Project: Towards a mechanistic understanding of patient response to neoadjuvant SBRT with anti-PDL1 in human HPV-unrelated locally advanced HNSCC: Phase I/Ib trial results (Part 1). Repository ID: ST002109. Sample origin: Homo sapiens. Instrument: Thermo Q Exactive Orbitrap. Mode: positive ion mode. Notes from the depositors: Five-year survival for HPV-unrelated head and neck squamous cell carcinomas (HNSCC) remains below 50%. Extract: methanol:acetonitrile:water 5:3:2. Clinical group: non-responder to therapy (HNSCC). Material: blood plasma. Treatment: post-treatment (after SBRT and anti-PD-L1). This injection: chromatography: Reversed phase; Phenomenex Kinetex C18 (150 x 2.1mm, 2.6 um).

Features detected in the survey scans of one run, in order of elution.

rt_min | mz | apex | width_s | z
1.73 | 124.059 | 4.8e4 | 50 | -
1.73 | 145.040 | 4.6e4 | 9 | -
1.73 | 150.055 | 4.3e4 | 3 | -
1.73 | 126.046 | 3.8e4 | 10 | -
1.73 | 209.138 | 3.0e5 | 2 | -
1.73 | 261.144 | 1.9e5 | 1 | -
1.73 | 375.878 | 1.8e5 | 5 | -
1.73 | 714.701 | 1.1e5 | 2 | -
1.73 | 359.903 | 7.9e4 | 8 | -
1.73 | 133.086 | 7.9e4 | 3 | -
1.73 | 136.112 | 6.5e4 | 2 | -
1.73 | 347.379 | 5.3e4 | 7 | -
1.73 | 203.091 | 4.7e4 | 3 | -
1.74 | 283.175 | 2.0e5 | 2 | -
1.74 | 480.157 | 1.6e5 | 4 | -
1.74 | 314.180 | 8.3e4 | 1 | -
1.74 | 195.113 | 7.7e4 | 2 | -
1.74 | 698.728 | 7.5e4 | 1 | -
1.74 | 185.117 | 7.3e4 | 5 | -
1.74 | 557.174 | 6.5e4 | 3 | -
1.74 | 114.064 | 5.5e4 | 3 | -
1.74 | 179.091 | 5.2e4 | 2 | -
1.74 | 121.101 | 4.3e4 | 2 | -
1.74 | 131.070 | 3.4e4 | 3 | -
1.74 | 100.076 | 2.8e5 | 13 | -
1.74 | 110.060 | 1.9e5 | 13 | -
1.74 | 158.118 | 1.5e5 | 2 | -
1.74 | 179.128 | 1.1e5 | 2 | -
1.74 | 135.102 | 1.0e5 | 3 | -
1.74 | 99.081 | 1.0e5 | 4 | -
1.74 | 316.154 | 1.0e5 | 1 | -
1.74 | 151.075 | 9.1e4 | 4 | -
1.74 | 99.532 | 7.6e4 | 2 | -
1.74 | 158.096 | 6.8e4 | 1 | -
1.74 | 174.149 | 6.0e4 | 3 | -
1.74 | 406.138 | 4.9e4 | 2 | -
1.74 | 293.097 | 4.7e4 | 2 | -
1.74 | 268.978 | 4.6e4 | 2 | -
1.74 | 112.051 | 4.4e4 | 2 | -
1.74 | 115.964 | 3.9e4 | 3 | -
1.74 | 128.062 | 3.0e4 | 5 | -
1.75 | 253.164 | 3.1e5 | 2 | -
1.75 | 111.040 | 2.9e5 | 4 | -
1.75 | 199.988 | 2.4e5 | 3 | -
1.75 | 98.513 | 2.0e5 | 4 | -
1.75 | 113.964 | 2.0e5 | 5 | -
1.75 | 227.175 | 1.2e5 | 2 | -
1.75 | 158.003 | 1.2e5 | 3 | -
1.75 | 143.040 | 1.1e5 | 3 | -
1.75 | 137.987 | 1.1e5 | 3 | -
1.75 | 346.009 | 1.1e5 | 7 | -
1.75 | 270.191 | 1.0e5 | 1 | -
1.75 | 200.972 | 9.1e4 | 3 | -
1.75 | 141.959 | 9.1e4 | 2 | -
1.75 | 358.207 | 8.9e4 | 1 | -
1.75 | 167.107 | 8.5e4 | 3 | -
1.75 | 199.096 | 7.6e4 | 3 | -
1.75 | 125.096 | 7.3e4 | 3 | -
1.75 | 143.107 | 5.2e4 | 3 | -
1.75 | 141.983 | 5.0e4 | 2 | -
1.75 | 168.123 | 5.0e4 | 3 | -
1.75 | 508.187 | 5.0e4 | 1 | -
1.75 | 159.969 | 4.5e4 | 2 | -
1.75 | 190.993 | 4.4e4 | 2 | -
1.75 | 241.104 | 4.2e4 | 2 | -
1.75 | 131.974 | 4.0e4 | 2 | -
1.75 | 185.023 | 3.8e4 | 2 | -
1.75 | 172.977 | 3.7e4 | 2 | -
1.75 | 482.154 | 3.7e4 | 1 | -
1.75 | 299.258 | 3.7e4 | 2 | -
1.75 | 314.217 | 1.6e5 | 2 | -
1.75 | 69.046 | 1.0e5 | 4 | -
1.75 | 242.982 | 8.7e4 | 3 | -
1.75 | 169.977 | 7.7e4 | 2 | -
1.75 | 97.992 | 6.4e4 | 3 | -
1.75 | 199.029 | 5.6e4 | 2 | -
1.75 | 143.997 | 4.8e4 | 1 | -
1.75 | 173.117 | 4.5e4 | 2 | -
1.75 | 202.107 | 3.1e4 | 3 | -
1.76 | 432.280 | 3.1e5 | 2 | -
1.76 | 476.306 | 2.0e5 | 2 | -
1.76 | 280.154 | 1.7e5 | 1 | -
1.76 | 151.035 | 1.6e5 | 3 | -
1.76 | 125.986 | 1.5e5 | 3 | -
1.76 | 508.846 | 1.5e5 | 1 | -
1.76 | 139.988 | 1.3e5 | 3 | -
1.76 | 123.041 | 1.2e5 | 3 | -
1.76 | 184.985 | 1.2e5 | 2 | -
1.76 | 208.039 | 1.1e5 | 2 | -
1.76 | 111.520 | 1.1e5 | 3 | -
1.76 | 195.993 | 1.1e5 | 3 | -
1.76 | 172.956 | 1.0e5 | 2 | -
1.76 | 167.998 | 9.0e4 | 2 | -
1.76 | 124.087 | 8.7e4 | 4 | -
1.76 | 171.034 | 7.7e4 | 1 | -
1.76 | 190.050 | 7.2e4 | 2 | -
1.76 | 82.066 | 7.1e4 | 6 | -
1.76 | 217.107 | 6.8e4 | 2 | -
1.76 | 224.012 | 5.9e4 | 2 | -
1.76 | 152.995 | 5.8e4 | 2 | -
1.76 | 125.060 | 5.7e4 | 3 | -
1.76 | 186.131 | 5.2e4 | 1 | -
1.76 | 174.112 | 5.0e4 | 4 | -
1.76 | 161.057 | 4.8e4 | 1 | -
1.76 | 197.154 | 4.5e4 | 2 | -
1.76 | 214.122 | 4.5e4 | 2 | -
1.76 | 145.035 | 4.2e4 | 2 | -
1.77 | 160.133 | 2.1e5 | 1 | -
1.77 | 202.053 | 9.1e4 | 1 | -
1.77 | 109.023 | 8.7e4 | 3 | -
1.77 | 213.983 | 4.9e4 | 2 | -
1.77 | 269.211 | 3.9e4 | 2 | -
1.77 | 85.068 | 3.6e4 | 2 | -
1.77 | 287.100 | 1.5e5 | 1 | -
1.77 | 127.075 | 9.7e4 | 5 | -
1.77 | 110.522 | 9.1e4 | 3 | -
1.77 | 149.071 | 8.2e4 | 5 | -
1.78 | 663.958 | 3.0e5 | 1 | -
1.78 | 235.180 | 3.0e5 | 2 | -
1.78 | 141.091 | 3.0e5 | 3 | -
1.78 | 829.696 | 2.5e5 | 2 | -
1.78 | 123.081 | 2.4e5 | 5 | -
1.78 | 163.057 | 2.3e5 | 2 | -
1.78 | 737.508 | 2.1e5 | 2 | 3
1.78 | 737.619 | 1.9e5 | 2 | 3
1.78 | 829.820 | 1.9e5 | 1 | -
1.78 | 340.259 | 1.5e5 | 1 | -
1.78 | 121.029 | 1.1e5 | 4 | -
1.78 | 300.053 | 2.9e5 | 2 | -
1.78 | 447.154 | 1.9e5 | 1 | -
1.78 | 171.138 | 1.6e5 | 2 | -
1.78 | 645.818 | 1.5e5 | 3 | -
1.78 | 664.261 | 1.3e5 | 1 | -
1.78 | 465.127 | 1.1e5 | 1 | -
1.78 | 142.086 | 9.3e4 | 3 | -
1.79 | 180.065 | 1.4e5 | 2 | -
1.79 | 302.053 | 1.2e5 | 2 | -
1.79 | 292.102 | 1.8e5 | 3 | -
1.79 | 167.070 | 1.7e5 | 3 | -
1.80 | 144.065 | 3.0e5 | 75 | -
1.80 | 803.167 | 2.7e5 | 3 | -
1.80 | 274.092 | 2.7e5 | 4 | -
1.80 | 757.298 | 2.2e5 | 2 | -
1.80 | 376.096 | 1.9e5 | 2 | -
1.80 | 366.140 | 1.5e5 | 2 | -
1.80 | 204.087 | 1.1e5 | 8 | -
1.80 | 185.081 | 9.7e4 | 3 | -
1.81 | 756.640 | 1.2e5 | 3 | -
1.81 | 186.076 | 1.1e5 | 4 | -
1.81 | 70.066 | 1.0e5 | 6 | -
1.81 | 105.091 | 3.1e5 | 4 | -
1.81 | 185.165 | 1.4e5 | 3 | -
1.81 | 342.248 | 1.2e5 | 1 | -
1.82 | 155.118 | 2.7e5 | 3 | -
1.82 | 416.191 | 2.7e5 | 3 | -
1.82 | 211.144 | 1.9e5 | 3 | -
1.82 | 201.112 | 1.6e5 | 4 | -
1.82 | 218.211 | 3.1e5 | 3 | -
1.82 | 328.111 | 2.6e5 | 3 | -
1.83 | 85.065 | 1.8e5 | 4 | -
1.83 | 208.039 | 1.1e5 | 1 | -
1.83 | 149.071 | 1.1e5 | 2 | -
1.83 | 98.513 | 1.0e5 | 1 | -
1.83 | 236.149 | 8.9e4 | 2 | -
1.83 | 151.035 | 1.1e5 | 2 | -
1.83 | 144.102 | 9.5e4 | 7 | -
1.84 | 181.086 | 3.2e5 | 2 | -
1.84 | 112.018 | 3.0e5 | 3 | -
1.84 | 280.175 | 2.9e5 | 2 | -
1.84 | 94.046 | 2.8e5 | 12 | -
1.84 | 156.991 | 2.7e5 | 10 | -
1.84 | 139.018 | 2.0e5 | 7 | -
1.84 | 184.986 | 2.0e5 | 3 | -
1.84 | 81.045 | 1.9e5 | 12 | -
1.84 | 137.096 | 1.9e5 | 3 | -
1.84 | 89.507 | 1.9e5 | 12 | -
1.84 | 311.155 | 1.8e5 | 2 | -
1.84 | 199.096 | 1.8e5 | 3 | -
1.84 | 183.102 | 1.7e5 | 8 | -
1.84 | 195.102 | 1.6e5 | 3 | -
1.84 | 193.122 | 1.6e5 | 3 | -
1.84 | 72.082 | 1.4e5 | 7 | -
1.84 | 227.154 | 1.4e5 | 2 | -
1.84 | 109.023 | 1.3e5 | 6 | -
1.84 | 125.096 | 1.3e5 | 4 | -
1.84 | 86.061 | 1.3e5 | 8 | -
1.84 | 224.011 | 1.0e5 | 2 | -
1.84 | 151.075 | 8.6e4 | 2 | -
1.84 | 165.091 | 8.3e4 | 6 | -
1.84 | 126.092 | 6.5e4 | 2 | -
1.84 | 69.071 | 3.0e5 | 1 | -
1.84 | 219.123 | 2.3e5 | 12 | -
1.84 | 251.185 | 1.9e5 | 3 | -
1.84 | 630.192 | 1.7e5 | 9 | -
1.84 | 116.107 | 1.4e5 | 6 | -
1.84 | 445.862 | 1.3e5 | 4 | -
1.84 | 112.076 | 1.3e5 | 3 | -
1.84 | 158.118 | 1.3e5 | 4 | -
1.84 | 81.521 | 1.2e5 | 2 | -
1.84 | 318.957 | 1.2e5 | 2 | -
1.84 | 390.112 | 1.1e5 | 6 | -
1.84 | 85.085 | 1.1e5 | 11 | -
1.84 | 300.217 | 9.8e4 | 2 | -
1.84 | 127.075 | 9.2e4 | 7 | -
1.84 | 221.117 | 8.1e4 | 3 | -
1.85 | 242.011 | 1.2e5 | 3 | -
1.85 | 332.242 | 1.2e5 | 1 | -
1.85 | 373.097 | 1.1e5 | 6 | -
1.85 | 115.075 | 1.1e5 | 5 | -
1.85 | 96.081 | 9.6e4 | 3 | -
1.86 | 151.112 | 2.6e5 | 3 | -
1.86 | 169.122 | 2.2e5 | 3 | -
1.86 | 137.132 | 1.9e5 | 4 | -
1.86 | 80.050 | 1.9e5 | 5 | -
1.86 | 587.813 | 1.4e5 | 2 | -
1.86 | 123.117 | 1.2e5 | 4 | -
1.86 | 152.071 | 1.2e5 | 5 | -
1.86 | 185.059 | 1.2e5 | 3 | -
1.86 | 312.112 | 1.2e5 | 3 | -
1.86 | 89.060 | 1.1e5 | 7 | -
1.86 | 444.316 | 1.0e5 | 2 | -
1.86 | 257.138 | 9.6e4 | 4 | -
1.86 | 323.034 | 9.2e4 | 3 | -
1.86 | 81.071 | 8.1e4 | 5 | -
1.86 | 104.071 | 8.1e4 | 7 | -
1.86 | 488.343 | 7.9e4 | 2 | -
1.86 | 214.123 | 7.5e4 | 5 | -
1.86 | 277.102 | 3.2e5 | 3 | -
1.86 | 239.146 | 2.9e5 | 3 | -
1.86 | 328.061 | 2.4e5 | 3 | -
1.86 | 124.076 | 2.4e5 | 2 | -
1.86 | 186.221 | 1.7e5 | 2 | -
1.86 | 146.117 | 1.6e5 | 4 | -
1.86 | 214.144 | 1.6e5 | 3 | -
1.86 | 480.157 | 1.5e5 | 8 | -
1.86 | 109.102 | 1.4e5 | 6 | -
1.86 | 332.080 | 1.4e5 | 3 | -
1.86 | 136.076 | 1.4e5 | 5 | -
1.86 | 110.522 | 1.3e5 | 8 | -
1.86 | 135.080 | 1.3e5 | 4 | -
1.86 | 82.066 | 1.2e5 | 4 | -
1.86 | 171.076 | 1.2e5 | 11 | -
1.86 | 171.102 | 1.0e5 | 4 | -
1.86 | 523.184 | 9.9e4 | 2 | -
1.86 | 188.092 | 9.6e4 | 2 | -
1.86 | 154.086 | 9.2e4 | 6 | -
1.86 | 446.120 | 7.3e4 | 7 | -
1.87 | 114.055 | 1.2e5 | 9 | -
1.87 | 398.326 | 1.2e5 | 2 | -
1.87 | 99.045 | 9.7e4 | 7 | -
1.87 | 302.232 | 3.0e5 | 2 | -
1.87 | 315.143 | 2.4e5 | 2 | -
1.87 | 146.060 | 2.2e5 | 5 | -
1.87 | 312.216 | 1.7e5 | 2 | -
1.87 | 568.339 | 1.5e5 | 7 | -
1.87 | 121.101 | 8.0e4 | 5 | -
1.87 | 186.076 | 7.5e4 | 4 | -
1.88 | 629.195 | 2.8e5 | 6 | -
1.88 | 304.175 | 2.7e5 | 8 | -
1.88 | 102.067 | 2.7e5 | 12 | -
1.88 | 556.173 | 2.3e5 | 7 | -
1.88 | 522.356 | 2.1e5 | 12 | -
1.88 | 118.065 | 1.9e5 | 5 | -
1.88 | 275.102 | 1.8e5 | 2 | -
1.88 | 371.326 | 1.7e5 | 4 | -
1.88 | 371.110 | 1.6e5 | 2 | -
1.88 | 239.127 | 1.6e5 | 5 | -
1.88 | 199.169 | 1.5e5 | 3 | -
1.88 | 196.017 | 1.5e5 | 10 | -
1.88 | 464.131 | 1.4e5 | 7 | -
1.88 | 378.239 | 1.4e5 | 4 | -
1.88 | 399.128 | 1.4e5 | 3 | -
1.88 | 75.056 | 1.4e5 | 10 | -
1.88 | 264.090 | 1.4e5 | 8 | -
1.88 | 434.165 | 1.3e5 | 3 | -
1.88 | 90.092 | 1.3e5 | 6 | -
1.88 | 267.120 | 1.3e5 | 2 | -
1.88 | 287.149 | 1.3e5 | 6 | -
1.88 | 125.071 | 1.2e5 | 7 | -
1.88 | 482.324 | 1.2e5 | 3 | -
1.88 | 99.056 | 1.2e5 | 7 | -
1.88 | 702.212 | 1.2e5 | 6 | -
1.88 | 149.045 | 1.2e5 | 5 | -
1.88 | 127.112 | 1.2e5 | 5 | -
1.88 | 185.117 | 1.1e5 | 5 | -
1.88 | 537.149 | 1.1e5 | 5 | -
1.88 | 283.263 | 1.0e5 | 8 | -
1.88 | 345.227 | 1.0e5 | 4 | -
1.88 | 380.256 | 1.0e5 | 4 | -
1.88 | 378.112 | 9.5e4 | 4 | -
1.88 | 130.159 | 9.4e4 | 7 | -
1.88 | 173.078 | 8.8e4 | 4 | -
1.88 | 85.029 | 8.8e4 | 4 | -
1.88 | 264.180 | 8.4e4 | 5 | -
1.88 | 227.164 | 7.6e4 | 3 | -
1.88 | 299.079 | 5.3e4 | 4 | -
1.88 | 115.087 | 2.0e5 | 3 | -
1.88 | 299.149 | 9.0e4 | 2 | -
1.88 | 137.060 | 8.5e4 | 2 | -
1.88 | 332.206 | 6.6e4 | 7 | -
1.89 | 309.227 | 7.3e4 | 2 | -
1.89 | 158.081 | 5.7e4 | 1 | -
1.89 | 207.101 | 2.8e5 | 3 | -
1.89 | 229.143 | 2.5e5 | 3 | -
1.89 | 69.046 | 2.0e5 | 7 | -
1.89 | 124.051 | 9.7e4 | 7 | -
1.89 | 269.137 | 6.0e4 | 1 | -
1.89 | 88.113 | 4.9e4 | 9 | -
1.90 | 225.112 | 3.1e5 | 5 | -
1.90 | 139.112 | 2.0e5 | 3 | -
1.90 | 139.988 | 1.9e5 | 11 | -
1.90 | 111.519 | 1.8e5 | 10 | -
1.90 | 327.216 | 1.6e5 | 4 | -
1.90 | 221.081 | 1.6e5 | 2 | -
1.90 | 105.043 | 1.3e5 | 14 | -
1.90 | 82.638 | 1.3e5 | 4 | -
1.90 | 158.986 | 1.1e5 | 6 | -
1.90 | 247.133 | 1.1e5 | 4 | -
1.90 | 582.206 | 1.0e5 | 5 | -
1.90 | 247.154 | 1.0e5 | 2 | -
1.90 | 214.199 | 1.0e5 | 3 | -
1.90 | 107.071 | 8.2e4 | 4 | -
1.90 | 219.101 | 8.1e4 | 3 | -
1.90 | 132.035 | 7.2e4 | 4 | -
1.90 | 213.983 | 7.2e4 | 4 | -
1.90 | 207.159 | 6.9e4 | 1 | -
1.90 | 322.186 | 6.5e4 | 1 | -
1.90 | 569.343 | 6.5e4 | 3 | -
1.90 | 157.122 | 6.4e4 | 3 | -
1.90 | 429.152 | 2.1e5 | 2 | -
1.90 | 223.988 | 1.8e5 | 7 | -
1.90 | 161.096 | 1.1e5 | 3 | -
1.90 | 226.012 | 1.0e5 | 3 | -
1.90 | 195.993 | 1.0e5 | 5 | -
1.90 | 111.522 | 9.5e4 | 1 | -
1.90 | 211.169 | 8.7e4 | 2 | -
1.90 | 346.009 | 8.6e4 | 4 | -
1.90 | 178.086 | 8.4e4 | 2 | -
1.90 | 305.159 | 8.0e4 | 2 | -
1.90 | 224.012 | 7.7e4 | 4 | -
1.90 | 141.983 | 7.1e4 | 7 | -
1.90 | 125.082 | 6.8e4 | 4 | -
1.90 | 298.082 | 6.7e4 | 7 | -
1.90 | 167.998 | 6.3e4 | 3 | -
1.90 | 171.138 | 6.1e4 | 8 | -
1.90 | 208.039 | 5.5e4 | 5 | -
1.91 | 205.122 | 2.9e5 | 2 | -
1.91 | 109.522 | 1.8e5 | 3 | -
1.91 | 132.531 | 1.8e5 | 7 | -
1.91 | 122.097 | 1.3e5 | 2 | -
1.91 | 181.014 | 1.2e5 | 9 | -
1.91 | 98.985 | 1.1e5 | 4 | -
1.91 | 159.117 | 9.2e4 | 1 | -
1.91 | 95.061 | 8.7e4 | 9 | -
1.91 | 149.060 | 7.5e4 | 3 | -
1.91 | 195.138 | 6.5e4 | 9 | -
1.91 | 115.076 | 5.6e4 | 7 | -
1.91 | 116.053 | 5.3e4 | 8 | -
1.91 | 138.995 | 4.5e4 | 3 | -
1.91 | 142.123 | 1.7e5 | 5 | -
1.91 | 155.047 | 1.4e5 | 2 | -
1.91 | 129.127 | 1.3e5 | 3 | -
1.91 | 456.316 | 1.1e5 | 1 | -
1.91 | 412.290 | 9.3e4 | 3 | -
1.91 | 172.956 | 7.9e4 | 4 | -
1.91 | 186.981 | 7.7e4 | 7 | -
1.91 | 237.112 | 7.4e4 | 2 | -
1.91 | 363.217 | 7.2e4 | 2 | -
1.91 | 804.550 | 5.8e4 | 2 | -
1.91 | 500.343 | 5.7e4 | 2 | -
1.91 | 225.148 | 5.4e4 | 6 | -
1.92 | 399.141 | 3.1e5 | 2 | -
1.92 | 415.104 | 1.8e5 | 2 | -
1.92 | 417.105 | 1.1e5 | 2 | -
1.92 | 220.583 | 1.1e5 | 2 | -
1.92 | 468.308 | 8.3e4 | 4 | -
1.92 | 225.160 | 5.5e4 | 1 | -
1.92 | 87.092 | 4.5e4 | 6 | -
1.93 | 878.499 | 3.2e5 | 3 | 1
1.93 | 82.639 | 1.7e5 | 2 | -
1.93 | 83.486 | 1.6e5 | 5 | -
1.93 | 154.123 | 1.4e5 | 9 | -
1.93 | 856.517 | 1.1e5 | 2 | 1
1.93 | 226.216 | 9.6e4 | 4 | -
1.93 | 103.132 | 6.1e4 | 8 | -
1.93 | 594.376 | 6.1e4 | 8 | -
1.93 | 137.065 | 5.2e4 | 4 | -
1.93 | 678.469 | 6.7e4 | 8 | -
1.94 | 223.133 | 2.3e5 | 4 | -
1.94 | 85.068 | 1.1e5 | 8 | -
1.94 | 508.340 | 9.0e4 | 5 | -
1.94 | 689.558 | 8.6e4 | 8 | -
1.94 | 622.407 | 8.1e4 | 7 | -
1.94 | 570.355 | 7.0e4 | 7 | -
1.94 | 340.248 | 5.8e4 | 1 | -
1.94 | 381.167 | 5.7e4 | 2 | -
1.94 | 271.226 | 5.5e4 | 6 | -
1.94 | 283.153 | 4.8e4 | 2 | -
1.94 | 737.578 | 4.6e4 | 7 | -
1.94 | 113.035 | 4.4e4 | 7 | -
